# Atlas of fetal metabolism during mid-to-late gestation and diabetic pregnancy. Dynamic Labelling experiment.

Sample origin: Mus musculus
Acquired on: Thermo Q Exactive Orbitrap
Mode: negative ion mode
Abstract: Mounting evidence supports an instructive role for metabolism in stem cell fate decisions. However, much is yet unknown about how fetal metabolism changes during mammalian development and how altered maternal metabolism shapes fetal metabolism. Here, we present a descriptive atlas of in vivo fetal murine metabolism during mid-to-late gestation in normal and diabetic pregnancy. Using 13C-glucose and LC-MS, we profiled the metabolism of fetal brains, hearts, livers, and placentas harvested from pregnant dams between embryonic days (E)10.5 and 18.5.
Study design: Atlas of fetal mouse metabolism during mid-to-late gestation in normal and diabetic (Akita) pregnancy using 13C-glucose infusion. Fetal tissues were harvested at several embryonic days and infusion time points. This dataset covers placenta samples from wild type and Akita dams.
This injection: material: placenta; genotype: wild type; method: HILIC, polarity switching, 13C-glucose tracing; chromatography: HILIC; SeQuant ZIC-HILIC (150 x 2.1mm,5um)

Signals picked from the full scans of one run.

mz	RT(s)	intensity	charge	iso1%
270.9383	583	2.0e4	-	-
110.9686	583	1.9e4	-	-
294.1782	583	9.3e3	-	-
236.0224	586	1.4e5	-	-
105.0179	586	9.4e4	-	-
326.0421	586	4.6e4	-	-
304.9341	586	3.8e4	-	-
205.0341	586	3.1e4	-	-
868.2912	586	1.5e4	-	-
246.0612	590	1.7e5	-	-
288.9586	590	1.2e5	-	-
282.9523	590	9.9e4	-	-
204.9979	590	9.5e4	-	-
158.0809	590	9.2e4	-	-
351.0558	590	9.2e4	-	-
138.9693	590	8.4e4	-	-
332.0298	590	6.3e4	-	-
116.9815	590	6.2e4	-	-
202.0711	590	5.2e4	-	-
665.0662	590	5.1e4	-	-
366.9355	590	5.0e4	-	-
96.9554	590	4.3e4	-	-
262.9623	590	3.8e4	-	-
313.0031	590	3.7e4	-	-
196.8937	590	2.7e4	-	-
192.0219	590	2.1e4	-	-
136.8903	590	1.5e4	-	-
118.9972	590	1.5e4	-	-
314.0178	590	1.4e4	-	-
343.0657	590	1.3e4	-	-
775.0578	593	1.2e5	1	33
296.0627	593	9.9e4	-	-
333.0276	593	8.6e4	2	32
649.0983	593	7.5e4	-	-
291.0827	593	6.4e4	-	-
797.0403	593	6.4e4	1	28
699.0710	593	6.1e4	-	-
318.0934	593	5.2e4	-	-
334.0253	593	5.0e4	-	-
97.9581	593	5.0e4	-	-
851.0441	593	4.7e4	-	-
829.0625	593	4.6e4	-	-
671.0805	593	4.1e4	-	-
610.0551	593	3.7e4	-	-
307.0791	593	3.7e4	-	-
873.0279	593	3.7e4	-	-
666.0971	593	3.3e4	-	-
398.0149	593	3.0e4	-	-
254.9904	593	2.9e4	-	-
217.0817	593	2.7e4	-	-
145.0497	593	2.6e4	-	-
315.0404	593	2.5e4	-	-
693.0634	593	2.0e4	-	-
849.2472	593	1.4e4	-	-
348.0236	593	1.4e4	-	-
122.0315	593	1.4e4	-	-
149.0594	593	1.0e4	-	-
174.9362	596	1.5e5	-	-
319.5655	596	1.3e5	-	-
275.0877	596	8.4e4	-	-
252.9139	596	6.9e4	-	-
238.8905	596	6.6e4	-	-
140.0703	596	6.0e4	-	-
194.9356	596	5.8e4	-	-
98.9629	596	5.3e4	-	-
308.0471	596	4.7e4	-	-
243.0615	596	4.1e4	-	-
819.0217	596	4.0e4	-	-
380.0142	596	3.6e4	-	-
134.9146	596	2.4e4	-	-
895.0078	596	2.3e4	-	-
139.0388	596	2.2e4	-	-
136.9900	596	2.2e4	-	-
152.9849	596	1.5e4	-	-
142.0496	596	1.2e4	-	-
105.0543	596	1.1e4	-	-
260.8727	599	1.1e5	-	-
264.8982	599	7.7e4	-	-
395.0866	599	7.6e4	-	-
260.8821	599	4.7e4	-	-
238.9000	599	4.4e4	-	-
465.9810	599	4.4e4	-	-
300.8649	599	3.5e4	-	-
330.8698	599	3.2e4	-	-
307.9849	599	2.5e4	-	-
286.0030	599	2.5e4	-	-
300.8745	599	2.1e4	-	-
336.8677	599	2.0e4	-	-
273.8984	599	1.5e4	-	-
353.0034	603	1.6e5	-	-
273.0374	603	3.2e4	-	-
175.9974	603	3.2e4	-	-
208.9335	603	2.7e4	-	-
292.8907	603	1.9e4	-	-
247.0563	606	3.9e4	-	-
229.0457	606	3.4e4	-	-
929.2973	606	3.2e4	1	38
246.8972	606	1.6e4	-	-
233.9232	606	1.5e4	-	-
549.9512	606	1.1e4	-	-
216.9275	606	9.8e3	-	-
361.0031	606	8.6e3	-	-
224.9148	610	1.1e5	-	-
264.9077	610	5.8e4	-	-
370.8715	610	3.9e4	-	-
238.9281	610	2.4e4	-	-
136.9609	610	2.3e4	-	-
300.8840	610	1.7e4	-	-
330.8794	610	1.5e4	-	-
240.8886	610	1.5e4	-	-
307.9498	610	1.1e4	-	-
201.9851	610	1.1e4	-	-
196.9276	610	1.0e4	-	-
120.9951	610	9.7e3	-	-
456.8339	610	9.4e3	-	-
236.9205	610	8.7e3	-	-
250.0360	610	7.9e3	-	-
463.9652	613	7.3e4	-	-
196.0275	613	6.6e4	-	-
304.9001	613	5.2e4	-	-
166.9738	613	5.1e4	-	-
198.9354	613	3.6e4	-	-
436.8436	613	2.3e4	-	-
286.0124	613	1.9e4	-	-
166.0457	613	1.7e4	-	-
146.9647	613	1.5e4	-	-
167.9431	613	1.4e4	-	-
506.8304	613	1.1e4	-	-
131.0342	613	1.1e4	-	-
229.9179	613	9.4e3	-	-
232.9237	616	9.7e4	-	-
275.0168	616	9.1e4	-	-
166.0167	616	4.9e4	-	-
173.9562	616	4.5e4	-	-
357.9970	616	3.1e4	-	-
625.1846	616	2.2e4	-	-
267.9571	616	1.4e4	-	-
280.8815	616	1.4e4	-	-
94.9824	616	1.1e4	-	-
207.9358	616	9.6e3	-	-
386.8458	616	9.4e3	-	-
298.9128	616	8.7e3	-	-
670.0139	620	5.7e4	-	-
989.3181	620	3.5e4	1	46
691.9959	620	2.9e4	-	-
156.9428	620	1.9e4	-	-
307.1504	620	1.0e4	-	-
156.9506	620	8.3e3	-	-
648.0320	623	1.1e5	-	-
463.9974	623	1.0e5	-	-
362.0497	623	8.4e4	-	-
220.5039	623	4.6e4	-	-
182.9873	623	1.3e4	-	-
226.1076	623	1.0e4	-	-
290.9670	627	1.5e5	-	-
371.5370	627	5.7e4	-	-
485.9803	627	5.0e4	-	-
744.0823	627	4.8e4	-	-
211.0002	627	4.1e4	-	-
507.9614	627	3.9e4	-	-
624.9002	627	3.1e4	-	-
158.9236	627	2.8e4	-	-
312.9488	627	2.7e4	-	-
545.1707	627	1.3e4	-	-
224.0819	627	1.2e4	-	-
116.9327	627	1.1e4	-	-
85.0281	630	1.6e5	-	-
548.9054	630	1.5e5	-	-
570.8871	630	8.3e4	-	-
323.0277	630	7.6e4	-	-
111.0186	630	7.3e4	-	-
646.8822	630	3.2e4	-	-
592.8691	630	2.7e4	-	-
602.9190	630	2.3e4	-	-
215.0915	630	9.9e3	-	-
139.9742	630	8.1e3	-	-
232.9362	630	7.7e3	-	-
189.0394	634	4.2e4	-	-
236.8693	634	2.9e4	-	-
239.8704	634	2.6e4	-	-
589.9095	634	9.7e3	-	-
185.9632	634	8.5e3	-	-
294.9106	634	7.7e3	-	-
304.0600	637	8.2e4	-	-
240.8698	637	8.1e4	-	-
162.8921	637	6.7e4	-	-
238.8690	637	5.6e4	-	-
234.8712	637	4.8e4	-	-
160.8913	637	4.4e4	-	-
156.8935	637	4.2e4	-	-
159.8925	637	4.2e4	-	-
161.8927	637	3.2e4	-	-
164.8940	637	3.0e4	-	-
242.8720	637	2.8e4	-	-
158.8917	637	2.5e4	-	-
169.1221	637	1.3e4	-	-
125.0958	637	1.2e4	-	-
297.0462	637	1.1e4	-	-
546.0735	640	5.2e4	-	-
424.0882	640	3.0e4	-	-
